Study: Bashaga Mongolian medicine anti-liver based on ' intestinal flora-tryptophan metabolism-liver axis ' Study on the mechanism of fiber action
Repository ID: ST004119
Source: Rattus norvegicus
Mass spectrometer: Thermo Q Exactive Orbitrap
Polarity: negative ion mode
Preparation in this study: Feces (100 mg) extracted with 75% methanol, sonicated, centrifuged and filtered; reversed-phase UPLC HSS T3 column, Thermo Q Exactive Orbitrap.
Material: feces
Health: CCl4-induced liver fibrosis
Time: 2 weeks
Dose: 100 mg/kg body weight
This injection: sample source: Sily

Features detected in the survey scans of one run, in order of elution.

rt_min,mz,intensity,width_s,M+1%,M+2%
6.14,462.3215,1.4e5,9,-,-
6.14,638.2175,1.4e5,9,-,-
6.14,643.3226,1.1e5,17,-,-
6.14,443.2466,1.1e5,9,-,-
6.14,176.0343,7.2e4,50,-,-
6.14,421.1896,6.6e4,11,-,-
6.14,111.0186,5.8e4,84,-,-
6.14,328.0520,5.2e4,32,-,-
6.14,463.2698,4.7e4,26,-,-
6.18,501.2856,9.5e4,15,-,-
6.18,387.1846,7.9e4,15,-,-
6.18,325.1654,6.8e4,11,-,-
6.21,537.2154,3.2e5,15,35,49
6.21,476.2628,2.6e5,13,-,-
6.21,361.2053,2.6e5,17,14,-
6.21,277.1806,2.2e5,9,-,-
6.21,529.2839,1.6e5,13,-,-
6.21,185.8646,1.5e5,52,-,-
6.21,159.8775,1.4e5,41,-,-
6.21,490.3252,1.4e5,24,-,-
6.21,448.3147,1.2e5,17,-,-
6.21,449.2433,1.2e5,13,-,-
6.21,120.8975,1.2e5,69,-,-
6.21,207.1382,1.0e5,11,-,-
6.21,622.1891,1.0e5,9,-,-
6.21,161.8745,9.6e4,28,-,-
6.21,405.1947,9.4e4,15,-,-
6.21,451.3326,8.8e4,22,-,-
6.21,281.1756,7.7e4,11,-,-
6.21,293.2122,5.9e4,9,-,-
6.21,199.8860,5.9e4,67,-,-
6.21,431.2416,5.7e4,9,-,-
6.21,553.3376,4.9e4,28,-,-
6.25,483.2728,5.4e5,17,19,-
6.25,145.8610,2.5e5,49,-,-
6.25,372.1663,1.9e5,9,-,-
6.25,139.8715,1.7e5,45,-,-
6.25,171.0189,1.4e5,69,-,-
6.25,584.2126,1.3e5,13,-,-
6.25,149.9933,1.1e5,24,-,-
6.25,511.3090,1.0e5,22,-,-
6.25,900.4911,1.0e5,11,-,-
6.25,425.1999,9.1e4,19,-,-
6.25,480.3408,8.3e4,26,-,-
6.25,211.1332,8.3e4,11,-,-
6.25,545.3130,7.4e4,26,-,-
6.25,637.4306,6.6e4,39,-,-
6.25,123.0074,2.9e4,15,-,-
6.29,495.2784,4.6e5,15,25,-
6.29,626.2179,4.3e5,9,-,-
6.29,653.2376,3.8e5,9,-,-
6.29,573.2512,2.7e5,11,-,-
6.29,559.1965,2.5e5,17,-,-
6.29,549.2884,2.3e5,11,26,-
6.29,371.1530,2.3e5,9,-,-
6.29,600.1860,2.1e5,7,-,-
6.29,863.6027,2.1e5,11,-,-
6.29,843.6331,2.0e5,9,-,-
6.29,571.1959,1.9e5,15,-,-
6.29,544.1763,1.9e5,11,-,-
6.29,351.1845,1.8e5,19,-,-
6.29,521.2413,1.7e5,13,-,-
6.29,401.1997,1.6e5,13,-,-
6.29,883.5009,1.5e5,11,63,-
6.29,481.1802,1.5e5,13,-,-
6.29,841.6182,1.2e5,11,-,-
6.29,475.2469,1.2e5,13,-,-
6.29,514.3387,1.0e5,11,-,-
6.29,578.3113,9.7e4,11,-,-
6.29,489.2144,9.7e4,11,-,-
6.29,280.6258,9.6e4,41,-,-
6.29,401.2336,9.6e4,26,-,-
6.29,570.3273,9.6e4,11,-,-
6.29,137.0231,8.6e4,84,-,-
6.29,379.2154,6.2e4,30,-,-
6.29,602.1801,4.2e4,9,-,-
6.29,616.2340,4.2e4,9,-,-
6.29,155.8959,3.5e4,22,-,-
6.32,534.1916,4.7e5,13,-,-
6.32,865.6179,4.6e5,7,-,-
6.32,837.4945,3.6e5,7,54,-
6.32,417.2281,3.1e5,13,25,-
6.32,287.2226,2.8e5,11,-,-
6.32,599.1959,2.4e5,9,-,-
6.32,552.1265,2.4e5,13,-,-
6.32,554.1233,2.4e5,15,27,-
6.32,508.1996,2.3e5,15,-,-
6.32,527.2593,2.2e5,15,13,-
6.32,851.6391,2.2e5,7,-,-
6.32,598.1913,2.1e5,9,-,-
6.32,516.1495,2.1e5,15,50,47
6.32,497.2934,1.9e5,15,-,-
6.32,345.2098,1.7e5,11,-,-
6.32,532.2128,1.5e5,11,-,-
6.32,544.2498,1.4e5,13,-,-
6.32,551.2676,1.2e5,9,-,-
6.32,403.2482,1.1e5,7,-,-
6.32,573.1958,1.0e5,7,-,-
6.32,467.3006,8.3e4,45,-,-
6.32,119.9456,3.1e4,48,-,-
6.36,423.1875,2.1e5,17,-,-
6.36,555.3316,2.0e5,11,-,-
6.36,464.2760,1.5e5,9,-,-
6.36,480.2231,1.4e5,11,-,-
6.36,537.3791,1.4e5,32,-,-
6.36,243.1962,1.2e5,15,-,-
6.36,637.1395,9.5e4,15,-,-
6.36,654.1302,6.5e4,15,-,-
6.36,506.3200,5.7e4,22,-,-
6.36,505.2635,4.0e4,28,-,-
6.36,179.8409,3.3e4,11,-,-
6.39,455.3163,3.5e5,9,32,-
6.39,280.1240,1.9e5,65,-,-
6.39,563.2671,1.5e5,11,-,-
6.39,162.0185,1.5e5,190,-,-
6.39,391.1620,1.3e5,15,-,-
6.39,567.2632,9.7e4,9,-,-
6.39,433.2952,9.3e4,9,-,-
6.39,216.0125,8.8e4,32,-,-
6.39,531.2989,8.4e4,17,-,-
6.39,425.2906,7.6e4,19,-,-
6.39,341.2330,6.7e4,13,-,-
6.39,357.2282,6.4e4,13,-,-
6.43,461.3271,4.5e5,41,29,-
6.43,500.3098,2.5e5,11,-,-
6.43,665.2363,2.5e5,6,-,-
6.43,570.3042,2.5e5,13,-,-
6.43,471.3437,1.8e5,13,-,-
6.43,631.2570,1.4e5,9,-,-
6.43,512.2989,1.4e5,6,-,-
6.43,671.3488,1.2e5,9,-,-
6.43,431.1837,1.0e5,9,-,-
6.43,368.2800,8.2e4,9,-,-
6.43,586.3139,7.2e4,15,-,-
6.43,351.2171,4.7e4,9,-,-
6.43,177.8437,4.2e4,13,-,-
6.43,353.2332,3.8e4,11,-,-
6.46,507.3321,4.3e5,13,38,-
6.46,407.3275,4.0e5,9,-,-
6.46,437.2402,2.7e5,7,-,-
6.46,521.3479,2.2e5,15,52,-
6.46,643.3228,1.4e5,11,-,-
6.46,766.5347,1.2e5,9,-,-
6.46,166.8906,1.2e5,52,-,-
6.46,407.2105,9.4e4,13,-,-
6.46,626.3312,9.4e4,9,-,-
6.46,343.2850,8.9e4,9,-,-
6.46,333.2069,7.3e4,24,-,-
6.46,507.2782,7.1e4,15,-,-
6.46,388.2568,6.8e4,7,-,-
6.46,427.2101,6.8e4,9,-,-
6.46,404.2473,6.5e4,15,-,-
6.46,603.1862,6.0e4,9,-,-
6.46,543.3346,5.5e4,13,-,-
6.46,169.8864,4.8e4,35,-,-
6.46,543.2991,4.3e4,17,-,-
6.46,190.0136,4.3e4,52,-,-
6.46,510.3513,3.4e4,17,-,-
6.46,480.3776,3.3e4,19,-,-
6.46,216.8836,3.1e4,11,-,-
6.50,112.9979,3.7e4,50,-,-
6.50,339.2536,3.6e4,26,-,-
6.50,435.3108,2.9e4,11,-,-
6.54,469.2956,4.1e5,9,35,-
6.54,465.3217,3.9e5,11,37,-
6.54,659.3176,1.4e5,15,-,-
6.54,618.3037,8.2e4,9,-,-
6.54,489.3589,6.8e4,9,-,-
6.54,638.3304,5.7e4,20,-,-
6.54,496.4117,5.3e4,9,-,-
6.54,123.8933,4.8e4,52,-,-
6.54,541.3742,4.3e4,39,-,-
6.54,524.3668,4.0e4,33,-,-
6.54,424.2784,3.7e4,11,-,-
6.54,217.8768,3.3e4,43,-,-
6.54,521.2935,3.3e4,9,-,-
6.54,585.3997,2.9e4,17,-,-
6.57,453.2314,3.4e5,11,31,-
6.57,239.9031,3.4e5,50,-,-
6.57,388.3065,2.9e5,15,19,-
6.57,491.2779,2.5e5,22,33,-
6.57,417.3007,8.9e4,9,-,-
6.57,469.3163,8.9e4,15,-,-
6.57,283.1912,7.6e4,13,-,-
6.57,562.3149,6.9e4,15,-,-
6.57,465.2309,5.6e4,11,-,-
6.57,262.8582,4.9e4,15,-,-
6.57,443.3013,4.3e4,9,-,-
6.57,211.9205,4.3e4,17,-,-
6.57,533.3112,4.3e4,22,-,-
6.57,381.2261,3.9e4,11,-,-
6.57,407.1893,3.6e4,24,-,-
6.57,583.3847,2.8e4,26,-,-
6.61,387.2539,2.4e5,19,-,-
6.61,565.2834,1.3e5,13,-,-
6.61,433.2591,1.2e5,11,-,-
6.61,287.1649,1.1e5,9,-,-
6.61,191.1068,9.9e4,54,-,-
6.61,476.3464,8.8e4,24,-,-
6.61,249.1127,8.1e4,13,-,-
6.61,395.2104,6.9e4,13,-,-
6.61,314.8172,6.4e4,15,-,-
6.61,319.1911,6.1e4,9,-,-
6.61,297.8268,5.1e4,15,-,-
6.61,249.8486,4.8e4,22,-,-
6.61,363.2178,4.6e4,13,-,-
6.61,531.3315,4.3e4,11,-,-
6.61,229.9155,4.0e4,13,-,-
6.61,353.8484,3.5e4,13,-,-
6.61,241.9112,3.5e4,39,-,-
6.65,445.2955,3.9e5,11,34,-
6.65,154.0624,1.1e5,9,-,-
6.65,307.1162,9.4e4,9,-,-
6.65,223.1697,8.0e4,13,-,-
6.65,221.8419,6.7e4,17,-,-
6.65,207.9304,5.2e4,52,-,-
6.65,667.3871,4.3e4,13,-,-
6.65,127.8689,4.0e4,13,-,-
6.65,369.3004,3.0e4,13,-,-
6.65,275.9057,3.0e4,22,-,-
6.68,510.3251,1.2e5,13,-,-
6.68,265.2170,1.0e5,20,-,-
6.68,417.2641,9.9e4,9,-,-
6.68,235.9255,7.9e4,48,-,-
6.68,226.8234,7.8e4,28,-,-
6.68,551.2681,7.6e4,11,-,-
6.68,383.1896,7.5e4,11,-,-
6.68,306.8154,6.1e4,28,-,-
6.68,447.2759,5.5e4,11,-,-
6.68,504.3692,5.1e4,9,-,-
6.68,198.8074,4.9e4,13,-,-
6.68,419.2436,4.6e4,19,-,-
6.68,192.9278,4.4e4,20,-,-
6.68,184.9013,4.2e4,41,-,-
6.68,231.9430,4.0e4,19,-,-
6.68,105.9590,3.8e4,63,-,-
6.68,155.8958,3.7e4,35,-,-
6.68,507.3146,3.6e4,15,-,-
6.68,469.2585,3.4e4,24,-,-
6.68,269.1217,2.8e4,15,-,-
6.72,433.3318,4.0e5,9,-,-
6.72,621.4000,3.8e5,11,38,-
6.72,459.3117,3.0e5,28,-,-
6.72,618.1729,2.9e5,15,36,107
6.72,483.3117,2.7e5,9,28,39
6.72,915.6701,1.9e5,11,80,-
6.72,295.1546,1.7e5,13,-,-
6.72,359.2801,1.1e5,9,-,-
6.72,511.3634,8.2e4,17,-,-
6.72,640.4500,5.4e4,26,-,-
6.72,393.2644,4.3e4,19,-,-
6.72,536.3664,3.8e4,50,-,-
6.72,540.3612,3.8e4,17,-,-
6.72,325.2016,3.5e4,17,-,-
6.76,523.3088,4.8e5,13,-,-
6.76,637.2416,2.9e5,13,46,44
6.76,623.3247,2.2e5,9,33,-
6.76,551.3040,2.0e5,28,32,-
6.76,194.0813,1.7e5,9,-,-
6.76,405.2311,1.2e5,13,-,-
6.76,783.1721,9.3e4,9,-,-
6.76,362.8752,8.2e4,28,-,-
6.76,688.2392,6.2e4,22,-,-
6.76,749.1911,5.5e4,9,-,-
6.76,766.1802,5.4e4,13,-,-
6.76,331.1914,5.4e4,11,-,-
6.76,549.2885,4.6e4,11,-,-
6.76,196.8105,3.8e4,13,-,-
6.76,569.3687,3.5e4,17,-,-
6.79,475.3431,2.4e5,33,-,-
6.79,538.1871,2.3e5,15,26,-
6.79,215.1646,2.3e5,9,-,-
6.79,345.2101,1.7e5,15,-,-
6.79,309.2068,1.5e5,11,-,-
6.79,641.2378,7.0e4,13,-,-
6.79,467.3135,5.5e4,11,-,-
6.83,847.6078,5.2e5,9,36,27
6.83,403.2485,4.6e5,11,30,-
6.83,917.6863,4.4e5,11,69,28
6.83,557.2566,4.1e5,13,41,-
6.83,435.2747,3.8e5,13,41,-
6.83,102.9474,3.5e5,69,-,-
6.83,450.2624,3.5e5,17,20,-
6.83,484.3020,3.4e5,11,31,-
6.83,542.3093,3.4e5,11,-,-
6.83,180.9179,2.9e5,54,-,-
6.83,610.2228,2.3e5,13,51,-
6.83,197.8889,2.3e5,139,-,-
6.83,642.4658,2.1e5,26,-,-
6.83,937.6522,2.1e5,9,43,-
6.83,506.2493,2.0e5,26,32,-
6.83,523.2397,1.9e5,11,-,-
6.83,489.1942,1.7e5,13,35,-
6.83,421.1899,1.6e5,17,-,-
6.83,593.3066,1.4e5,15,46,-
6.83,671.2492,1.4e5,15,46,-
6.83,478.3613,1.2e5,13,-,-
6.83,104.9266,1.1e5,52,-,-
6.83,587.2891,1.1e5,13,31,-
6.83,181.0708,9.8e4,56,-,-
6.83,469.3158,9.5e4,9,-,-
6.83,123.9006,9.1e4,50,-,-
6.83,425.2459,8.5e4,13,-,-
6.83,610.2957,7.1e4,13,-,-
6.83,159.8856,6.2e4,11,-,-
6.83,188.9322,5.9e4,43,-,-
6.83,521.3113,5.8e4,24,-,-
6.83,114.3328,5.5e4,11,-,-
6.83,189.8527,3.3e4,13,-,-
6.86,266.1031,4.6e5,9,-,-
6.86,469.2953,2.2e5,9,-,-
6.86,600.2380,1.9e5,9,43,-
6.86,457.3051,1.8e5,9,-,-
6.86,582.1960,1.6e5,9,-,-
6.86,538.3138,1.5e5,13,-,-
6.86,555.3315,1.1e5,17,-,-
6.86,178.9148,1.1e5,37,-,-
6.86,480.3408,1.0e5,15,-,-
6.86,556.2886,9.3e4,6,-,-
6.86,523.3275,7.8e4,24,-,-
6.86,602.2533,7.3e4,13,-,-
6.86,188.8605,7.0e4,13,-,-
6.86,100.9322,6.4e4,17,-,-
6.86,328.0519,6.2e4,19,-,-
6.86,209.0658,4.7e4,26,-,-
6.90,539.2995,2.1e5,9,-,-
6.90,425.2907,1.8e5,34,-,-
6.90,312.2261,1.5e5,11,-,-
6.90,533.2572,1.4e5,11,-,-
6.90,405.1950,1.3e5,9,-,-
6.90,584.3199,1.3e5,9,-,-
6.90,449.2912,9.8e4,33,-,-
6.90,395.2103,7.7e4,11,-,-
6.90,356.0468,6.0e4,33,-,-
6.90,617.2396,5.1e4,13,-,-
6.90,249.9965,4.0e4,15,-,-
6.90,182.9183,3.9e4,22,-,-
6.90,340.2028,3.0e4,39,-,-
6.93,622.1859,2.5e5,9,32,-
6.93,620.1908,2.4e5,9,-,-
6.93,620.2508,2.3e5,24,33,-
6.93,584.2123,2.2e5,13,31,72
6.93,455.2471,2.0e5,13,-,-
6.93,508.2909,1.6e5,7,-,-
6.93,387.2537,1.5e5,11,-,-
6.93,489.3485,1.1e5,13,-,-
6.93,723.3803,9.6e4,13,34,-
6.93,667.2522,9.3e4,13,-,-
6.93,467.2472,8.9e4,13,-,-
6.93,524.2984,7.7e4,24,-,-
6.93,640.2336,7.3e4,13,-,-
6.93,529.3173,6.5e4,24,-,-
6.93,540.3617,4.7e4,11,-,-
6.93,229.9154,3.5e4,17,-,-
6.93,421.2592,3.0e4,19,-,-
6.97,115.9193,2.4e5,28,-,-
6.97,455.2801,2.0e5,11,-,-
6.97,337.1688,1.3e5,9,-,-
6.97,481.3531,1.0e5,13,-,-
6.97,308.8636,7.3e4,26,-,-
6.97,275.9058,4.9e4,15,-,-
6.97,633.2718,3.9e4,13,-,-
6.97,480.3774,3.6e4,11,-,-
6.97,419.2798,3.6e4,37,-,-
6.97,182.8957,3.5e4,39,-,-
6.97,565.3730,3.4e4,30,-,-
7.01,112.9842,1.9e5,134,-,-
7.01,467.3373,1.9e5,9,-,-
7.01,441.3006,1.7e5,9,-,-
7.01,556.3491,1.6e5,26,39,-
7.01,307.8557,1.3e5,48,-,-
7.01,490.3520,1.3e5,11,33,-
7.01,427.2848,1.2e5,9,-,-
7.01,219.8448,1.1e5,22,-,-
7.01,176.8359,1.0e5,17,-,-
7.01,257.2119,6.9e4,11,-,-
7.01,320.8861,6.9e4,48,-,-
7.01,197.9094,5.1e4,48,-,-
7.01,215.8679,4.9e4,15,-,-
7.01,342.8436,3.9e4,32,-,-
7.01,538.3824,3.6e4,15,-,-
7.01,211.9206,3.4e4,15,-,-
7.01,621.4355,3.0e4,13,-,-
7.04,209.9482,2.5e5,17,12,-
7.04,537.3247,2.4e5,17,27,-
7.04,193.9098,1.8e5,50,-,-
7.04,587.3225,1.6e5,11,-,-
7.04,255.8218,1.6e5,20,-,-
7.04,247.8919,1.4e5,17,-,-
7.04,343.2485,1.2e5,13,-,-
7.04,243.1962,9.2e4,15,-,-
7.04,411.2148,8.4e4,11,-,-
7.04,178.8330,7.8e4,20,-,-
7.04,136.9085,7.7e4,13,-,-
7.04,226.8234,7.6e4,22,-,-
7.04,488.3096,7.5e4,9,-,-
7.04,426.2940,6.8e4,20,-,-
7.04,205.8389,6.5e4,17,-,-
7.04,161.9125,4.8e4,20,-,-
7.04,314.8170,4.7e4,9,-,-
